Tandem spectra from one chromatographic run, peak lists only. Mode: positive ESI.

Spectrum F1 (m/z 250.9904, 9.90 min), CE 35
85.960 3
115.020 6
117.090 3
136.137 9
166.203 3
173.032 10
174.078 20
175.110 3
180.078 8
205.035 19
207.102 5
208.930 9
210.058 6
222.969 13
224.129 3
232.937 77
234.918 100
235.980 5
241.074 3
243.230 8

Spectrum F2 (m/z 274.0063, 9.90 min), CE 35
146.108 7
161.186 5
162.995 4
166.140 6
184.090 11
186.108 41
187.019 74
187.960 19
188.976 85
191.853 8
201.966 10
207.099 5
210.067 9
227.791 34
229.848 56
232.058 18
233.033 100
233.917 7
245.884 24
246.918 11
253.271 12
255.015 13
256.034 55
258.149 5
258.999 16
265.113 12
266.995 5
271.943 10

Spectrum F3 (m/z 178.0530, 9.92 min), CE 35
114.120 16
132.103 4
160.035 100

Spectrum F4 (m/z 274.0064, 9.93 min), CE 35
135.135 16
146.175 10
161.125 14
163.158 14
174.033 14
186.057 13
186.901 79
187.970 46
189.047 39
196.243 12
202.147 21
203.087 10
204.969 13
210.084 11
217.863 19
227.874 27
230.207 39
231.089 17
231.932 23
232.898 100
243.960 11
246.027 35
250.306 15
250.938 19
253.913 12
255.282 48
256.111 86
258.944 21

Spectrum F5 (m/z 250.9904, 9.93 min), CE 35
114.914 3
116.117 6
117.121 3
136.169 8
174.159 8
175.108 3
176.158 2
180.105 7
204.958 13
207.174 6
209.113 5
210.090 7
222.985 12
232.922 62
234.861 100
236.076 4
240.841 2
242.168 3
243.219 11

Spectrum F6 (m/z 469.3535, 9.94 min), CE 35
293.125 15
311.322 12
336.115 18
337.235 13
339.045 16
361.006 50
370.961 25
375.433 21
377.169 13
378.987 35
379.993 12
380.929 24
382.051 13
407.104 23
413.148 12
422.880 100
423.925 22
432.994 31
433.757 22
439.141 17
441.898 21
442.882 12
450.985 99
451.980 15
453.169 33
454.187 34
455.026 22
460.403 15

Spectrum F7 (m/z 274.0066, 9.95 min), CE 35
135.106 8
147.144 8
149.174 13
151.180 5
163.201 26
168.097 11
173.127 5
185.951 23
189.061 22
199.200 9
201.090 7
202.166 8
209.992 25
212.106 9
218.192 12
228.045 15
229.857 35
231.211 5
231.941 17
233.033 57
246.027 38
246.960 10
247.975 8
250.787 8
255.238 53
256.162 100
257.969 5
258.802 17

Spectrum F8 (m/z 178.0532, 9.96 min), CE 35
88.083 100
114.099 6
132.139 2
160.096 41

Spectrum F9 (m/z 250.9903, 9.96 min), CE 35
115.113 3
116.117 2
136.132 13
151.198 2
166.136 4
173.097 5
174.109 12
180.140 10
205.123 11
207.136 12
208.943 11
210.015 6
222.900 12
232.921 63
234.975 100
236.037 3
243.004 10

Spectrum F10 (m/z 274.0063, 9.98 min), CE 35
133.100 11
134.981 39
146.923 9
166.186 9
175.182 11
177.122 24
187.137 7
188.224 10
189.196 23
191.128 9
200.058 9
201.210 24
205.132 9
210.099 19
216.090 17
218.177 18
228.035 39
230.056 60
231.934 10
232.978 47
243.943 22
246.309 33
250.723 19
252.964 47
255.262 87
255.944 100
257.869 19
258.903 13

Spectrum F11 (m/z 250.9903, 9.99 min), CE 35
114.875 3
116.139 4
117.141 4
134.064 2
166.138 4
173.172 6
174.057 16
174.938 2
175.924 4
180.129 7
190.953 4
204.971 14
206.109 2
207.080 8
208.942 8
210.018 12
223.101 14
223.983 4
233.107 54
234.937 100
235.945 3
242.251 5

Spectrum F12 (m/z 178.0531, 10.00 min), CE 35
88.077 100
114.038 9
132.113 4
160.036 93

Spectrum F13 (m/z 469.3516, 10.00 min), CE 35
213.000 16
292.062 10
306.924 14
333.339 18
336.045 40
346.394 13
362.719 30
370.684 11
377.109 13
378.078 13
379.022 27
381.173 49
383.704 12
406.935 14
407.915 9
410.243 9
422.941 98
424.088 65
428.367 41
429.398 15
436.941 12
439.183 24
440.150 17
441.425 52
448.200 33
450.972 100
453.110 89
453.892 31

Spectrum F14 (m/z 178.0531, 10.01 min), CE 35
88.036 92
114.068 9
132.136 3
160.047 100

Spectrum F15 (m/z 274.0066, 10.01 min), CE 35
107.124 8
135.103 14
149.165 23
164.138 8
177.227 12
184.110 24
186.049 16
186.863 23
188.854 35
190.028 30
203.181 27
207.015 11
217.173 45
227.747 35
230.133 42
232.187 19
233.021 74
234.032 15
234.998 15
238.175 12
245.273 22
245.917 93
247.967 8
251.129 11
252.051 11
255.193 67
256.120 100
257.136 12

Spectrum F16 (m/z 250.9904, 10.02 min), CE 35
117.094 3
136.165 6
166.089 3
174.116 10
175.161 2
175.978 3
180.102 6
195.136 3
205.161 11
207.136 10
208.879 13
210.040 7
222.959 13
231.926 2
232.972 53
234.966 100
236.028 4
241.139 3
242.953 4

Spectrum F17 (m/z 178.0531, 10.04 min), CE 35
88.111 80
114.024 9
132.166 4
160.061 100

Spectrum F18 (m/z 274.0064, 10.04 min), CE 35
134.986 21
146.037 23
147.134 21
149.137 23
151.127 20
174.134 11
175.177 32
184.071 20
186.045 23
187.024 32
188.080 23
189.038 47
193.113 17
200.166 11
202.148 29
203.253 55
207.232 28
210.194 18
217.118 86
227.979 45
230.052 48
231.935 13
232.989 71
245.919 53
255.220 68
255.989 100
258.767 36
264.801 49

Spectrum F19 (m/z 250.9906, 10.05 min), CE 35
166.182 4
173.093 3
174.107 13
180.115 10
189.111 2
205.038 12
207.122 6
209.174 11
210.079 9
222.997 17
233.131 49
234.966 100
235.856 5
240.849 2

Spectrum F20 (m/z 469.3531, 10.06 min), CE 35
279.040 11
292.897 26
294.277 17
307.267 14
311.276 14
331.156 20
336.119 61
346.114 15
360.791 49
371.928 22
378.067 20
378.784 43
380.107 26
380.818 10
382.002 16
404.910 18
406.680 12
422.150 24
422.813 100
424.080 87
425.126 10
427.833 26
432.430 12
438.878 18
440.793 17
450.922 54
452.965 31
454.899 21

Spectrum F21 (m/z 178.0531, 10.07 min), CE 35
88.053 83
114.071 9
132.130 4
160.039 100

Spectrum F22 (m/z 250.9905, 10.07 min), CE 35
114.860 4
117.126 3
136.110 14
166.210 7
173.094 5
174.061 12
180.085 10
191.080 2
205.124 9
206.897 14
208.043 3
209.107 10
209.947 6
222.883 10
223.918 2
228.026 2
232.280 12
233.058 52
234.940 100
236.003 4
241.930 3
243.297 11
250.994 8

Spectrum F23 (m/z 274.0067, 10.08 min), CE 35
121.155 10
145.054 13
146.081 9
156.989 12
158.209 12
167.813 9
183.859 8
186.004 21
187.055 56
188.822 86
191.181 10
201.854 19
203.189 21
205.255 16
210.115 8
215.122 16
217.224 14
227.800 58
229.825 89
232.814 64
246.287 49
249.934 12
250.806 31
255.100 36
256.081 100
257.093 17
258.736 9
264.721 33

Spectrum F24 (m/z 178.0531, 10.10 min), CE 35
88.051 82
114.122 8
132.086 3
160.048 100

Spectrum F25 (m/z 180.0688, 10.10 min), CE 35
88.078 100
162.130 3

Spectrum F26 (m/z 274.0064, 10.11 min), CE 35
121.107 7
157.123 7
159.045 7
160.935 8
162.996 13
171.828 14
173.005 7
175.219 11
185.119 16
187.125 28
189.029 37
203.251 23
209.995 7
211.201 15
213.971 10
216.013 8
217.053 24
218.078 18
228.086 16
230.004 50
230.965 11
233.037 19
244.173 7
246.238 16
255.313 50
256.225 100
257.297 13
258.973 14

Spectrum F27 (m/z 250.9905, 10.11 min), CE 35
115.988 2
136.079 16
160.001 3
162.110 3
166.013 5
173.161 4
174.188 8
175.163 2
180.092 16
188.973 4
190.911 4
192.893 3
195.163 3
204.151 6
205.086 15
207.006 8
208.974 7
209.957 14
222.929 16
223.968 2
225.022 3
232.230 14
232.952 49
234.954 100
242.211 3

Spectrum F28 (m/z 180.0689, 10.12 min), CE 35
88.064 100

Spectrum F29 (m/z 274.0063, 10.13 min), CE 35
129.932 5
145.169 9
172.144 18
173.098 4
177.229 4
178.104 5
186.077 6
186.952 11
189.019 31
202.939 7
210.216 9
214.088 6
216.924 7
218.271 8
227.014 7
228.087 15
229.851 44
230.919 7
231.862 13
232.857 34
234.910 4
243.208 18
246.087 26
250.950 13
255.160 23
256.100 100
258.900 7
264.993 47

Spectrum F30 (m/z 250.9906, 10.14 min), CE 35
117.149 3
122.024 3
136.170 14
137.087 4
151.057 2
166.109 7
173.074 10
174.148 10
178.860 3
180.075 6
189.191 2
195.021 3
205.042 14
208.079 4
209.201 9
210.024 10
222.164 3
223.052 13
224.985 3
227.195 4
228.039 4
232.231 14
233.034 70
234.945 100
236.068 6
241.200 4
242.213 4
243.169 7

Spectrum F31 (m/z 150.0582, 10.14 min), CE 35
104.111 33
133.024 100

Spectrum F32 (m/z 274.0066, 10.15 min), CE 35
94.933 9
96.973 9
159.055 12
163.169 14
176.951 10
199.132 11
202.063 9
215.187 13
215.810 17
217.085 29
218.118 13
219.188 12
230.233 37
231.075 27
232.146 13
232.903 15
245.173 14
246.105 44
247.029 9
247.982 13
252.061 16
255.257 100
256.149 80
257.159 15
258.095 9
258.999 37
260.178 15
264.310 47

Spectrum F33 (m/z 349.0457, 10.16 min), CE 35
119.001 4
136.176 100
137.161 78
171.947 10
173.157 5
195.091 3
219.062 3
231.980 60
233.082 16
243.902 4
251.039 4
259.039 8
261.902 7
277.159 3
290.119 4
290.995 6
302.341 21
303.102 94
304.040 25
305.011 15
306.915 3
307.867 13
320.847 7
322.746 8
331.083 43
332.158 4
333.150 6
339.906 14

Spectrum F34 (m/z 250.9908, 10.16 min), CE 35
115.990 4
117.109 2
166.210 3
173.121 5
174.090 10
175.111 3
180.174 9
205.053 8
206.940 5
207.985 4
209.064 6
210.028 8
223.022 12
225.123 2
226.870 3
233.029 35
233.983 4
234.951 100
241.115 3
243.131 10

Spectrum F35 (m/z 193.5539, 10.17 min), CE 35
101.054 2
109.123 4
114.123 24
137.103 6
147.021 52
148.971 100
149.979 7
152.153 26
153.056 7
161.159 4
162.066 3
165.037 16
166.000 2
175.010 54
175.927 33
176.951 93
177.913 60
179.008 13
184.199 4
191.024 3

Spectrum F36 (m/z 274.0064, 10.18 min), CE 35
131.032 9
148.977 17
174.055 9
176.217 9
177.054 11
185.061 10
186.093 14
189.150 34
201.167 14
201.989 11
203.017 10
204.065 11
217.086 16
217.975 14
228.010 25
230.079 44
231.053 31
232.844 100
237.056 10
238.205 9
246.021 51
247.793 12
250.900 9
255.281 43
256.282 57
258.846 39
263.191 15
265.329 9

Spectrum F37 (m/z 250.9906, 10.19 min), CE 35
115.082 5
116.135 5
136.172 8
166.169 4
173.180 3
174.135 13
176.130 4
180.037 13
193.079 3
205.024 9
207.124 9
209.093 4
210.061 10
223.034 12
228.161 4
232.975 56
234.909 100
235.981 2
241.072 3
241.929 3
243.240 8

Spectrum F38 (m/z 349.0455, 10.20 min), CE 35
120.104 5
136.131 100
137.113 43
186.236 5
200.865 6
214.087 4
232.082 27
233.003 5
243.953 4
249.818 4
250.935 5
258.305 5
259.016 6
274.993 5
276.928 7
291.182 7
295.825 4
303.127 66
304.019 16
304.927 21
305.931 8
308.042 24
320.744 11
322.077 5
325.394 6
330.345 11
331.031 39
339.319 6

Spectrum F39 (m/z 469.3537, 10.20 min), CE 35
235.241 3
274.020 4
274.988 4
297.286 4
314.240 7
321.054 11
325.090 4
335.070 11
363.005 5
366.825 3
371.130 5
376.758 8
378.655 4
398.991 5
404.896 8
407.309 6
409.792 4
410.916 4
422.924 100
424.034 33
427.720 3
433.924 4
440.345 3
450.988 20
451.811 5
452.943 29
453.957 13
454.934 8

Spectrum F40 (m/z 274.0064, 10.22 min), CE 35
84.037 9
156.179 16
165.051 9
172.182 15
175.195 11
176.187 10
200.163 14
202.188 33
203.122 15
204.921 9
210.203 38
213.130 8
213.981 32
218.165 14
227.960 48
230.060 59
232.115 24
232.922 55
241.999 9
246.047 87
246.859 14
248.066 8
255.127 39
256.091 100
258.059 10
259.226 40
260.136 18
264.785 26

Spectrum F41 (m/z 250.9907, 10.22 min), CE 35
115.125 2
116.065 3
136.140 8
166.091 7
174.207 11
175.098 3
180.052 6
205.111 7
207.145 4
208.881 10
209.913 7
223.044 15
228.024 5
232.018 6
232.968 52
234.897 100
235.878 3
242.154 3
243.120 9

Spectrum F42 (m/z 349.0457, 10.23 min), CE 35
136.092 72
172.100 4
175.208 7
202.018 3
231.985 34
233.090 18
242.767 9
244.093 8
245.043 8
246.185 4
247.039 8
249.962 5
258.972 10
260.918 3
262.111 9
287.164 6
291.251 5
302.252 24
303.154 100
304.056 16
305.004 23
307.857 20
312.819 11
317.158 4
321.809 6
325.786 9
330.984 57
334.048 17

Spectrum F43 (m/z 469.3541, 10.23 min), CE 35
217.079 12
220.189 10
225.174 6
273.998 7
275.136 13
321.139 13
333.065 17
340.102 14
347.861 7
362.961 8
369.989 20
374.855 10
377.085 29
380.817 25
394.392 9
396.748 11
407.136 13
408.730 15
419.157 24
422.090 7
423.028 100
424.099 84
425.155 35
428.165 38
441.709 54
450.930 39
452.291 18
453.660 18

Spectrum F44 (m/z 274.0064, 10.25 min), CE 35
105.900 11
161.131 13
172.023 10
175.184 21
177.221 12
179.141 16
189.181 15
199.163 19
214.151 19
216.137 14
217.243 40
226.149 21
227.902 43
230.024 18
231.028 45
232.115 22
233.021 50
238.070 19
244.067 26
245.118 39
246.103 24
247.892 18
251.111 13
255.173 100
256.084 78
257.911 13
259.047 71
264.720 31

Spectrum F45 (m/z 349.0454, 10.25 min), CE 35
171.972 6
173.162 7
201.006 5
214.084 8
215.137 16
216.066 5
228.264 5
231.967 47
232.909 18
243.006 10
243.995 7
249.989 7
261.277 6
276.188 5
290.863 13
293.307 7
300.828 5
303.147 100
304.138 22
305.033 25
306.366 7
307.929 18
321.999 6
327.929 7
329.180 6
330.809 74
333.200 4
334.128 9

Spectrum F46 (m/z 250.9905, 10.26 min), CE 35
114.855 3
116.052 4
117.102 2
136.130 11
160.089 2
166.091 5
174.167 14
180.109 11
192.946 2
205.095 10
207.030 11
209.030 12
209.911 16
223.089 15
225.048 4
232.018 4
232.967 66
234.902 100
236.108 4
241.031 3
243.233 15

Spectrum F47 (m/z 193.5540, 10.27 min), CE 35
114.088 23
116.981 21
133.149 7
135.119 6
137.110 9
147.013 45
149.035 100
149.910 6
151.839 64
152.996 7
161.022 8
165.025 23
166.076 4
170.138 7
171.069 4
172.925 5
175.060 55
175.980 31
177.000 75
177.953 73
179.044 15
184.152 2

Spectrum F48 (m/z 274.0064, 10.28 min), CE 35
135.146 15
145.171 9
163.059 30
173.106 10
176.155 32
177.123 17
184.173 11
189.136 18
201.167 30
202.060 29
203.211 26
209.986 38
211.111 16
228.102 58
229.999 54
230.960 14
232.988 25
242.003 9
243.960 10
245.158 16
246.143 70
246.902 13
252.902 21
255.285 78
256.241 100
259.021 25
264.862 11
271.981 12

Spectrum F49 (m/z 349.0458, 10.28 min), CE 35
120.091 4
136.127 42
172.107 6
201.011 4
214.071 6
215.208 9
216.165 9
231.886 23
232.974 11
243.828 3
247.272 5
251.152 3
259.044 4
260.911 3
276.982 6
291.080 5
291.979 4
302.204 21
303.133 100
304.148 24
304.993 10
307.989 8
313.001 3
319.048 4
330.273 13
330.994 33
333.114 10
334.131 5

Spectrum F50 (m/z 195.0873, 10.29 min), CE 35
138.113 100
177.146 11

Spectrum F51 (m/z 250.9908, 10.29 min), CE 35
115.113 2
116.061 3
117.127 2
136.098 11
160.978 2
166.197 6
173.027 4
174.073 11
180.132 11
205.123 8
207.148 7
208.092 2
209.076 6
209.988 9
223.118 8
224.249 2
225.166 2
232.181 7
232.992 46
233.949 5
234.941 100
242.966 7

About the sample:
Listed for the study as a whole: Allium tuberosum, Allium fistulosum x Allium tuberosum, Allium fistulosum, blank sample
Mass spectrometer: LTQ-FT (Thermo Fisher Scientific)
This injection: cultivar: Nissatonegi; tissue: leaf; organism: Allium fistulosum
Data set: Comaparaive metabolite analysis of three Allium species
